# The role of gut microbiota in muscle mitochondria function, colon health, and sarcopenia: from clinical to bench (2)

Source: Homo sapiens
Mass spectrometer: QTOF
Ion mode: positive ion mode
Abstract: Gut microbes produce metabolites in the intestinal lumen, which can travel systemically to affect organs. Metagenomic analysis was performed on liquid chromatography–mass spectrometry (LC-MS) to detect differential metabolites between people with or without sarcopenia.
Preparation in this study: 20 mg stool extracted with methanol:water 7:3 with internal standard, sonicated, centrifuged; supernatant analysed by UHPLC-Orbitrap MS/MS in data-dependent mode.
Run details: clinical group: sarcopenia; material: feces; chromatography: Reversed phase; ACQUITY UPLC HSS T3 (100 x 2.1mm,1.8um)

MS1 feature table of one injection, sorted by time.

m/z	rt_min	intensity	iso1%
947.6	5.62	1.0e3	70
947.3	5.62	9.3e2	79
762.4	5.62	8.7e2	-
761.5	5.62	7.7e2	-
761.7	5.62	7.5e2	-
763.5	5.62	7.3e2	49
958.8	5.62	7.1e2	-
947.8	5.62	7.1e2	-
762.9	5.62	6.4e2	72
754.3	5.62	5.5e2	55
763.1	5.62	5.4e2	-
949.3	5.62	5.3e2	70
948.1	5.62	4.8e2	-
953.8	5.62	4.7e2	-
947.1	5.62	4.3e2	-
770.1	5.62	3.6e2	-
761.3	5.62	3.3e2	-
757.7	5.62	2.9e2	-
963.7	5.62	2.7e2	-
959.8	5.62	1.2e3	60
959.6	5.62	1.2e3	49
970.9	5.62	1.1e3	64
970.6	5.62	9.5e2	58
771.5	5.62	9.4e2	56
960.1	5.62	9.3e2	48
958.6	5.62	8.5e2	83
969.4	5.62	7.8e2	70
770.3	5.62	7.7e2	77
958.4	5.62	7.5e2	94
771.7	5.62	7.3e2	73
762.2	5.62	6.8e2	-
780.5	5.62	6.6e2	76
772.3	5.62	6.3e2	-
960.3	5.62	5.2e2	58
770.7	5.62	5.1e2	-
772.1	5.62	4.8e2	-
337.2	5.62	4.7e2	-
958.1	5.62	4.3e2	70
771.0	5.62	4.1e2	-
788.6	5.62	4.0e2	-
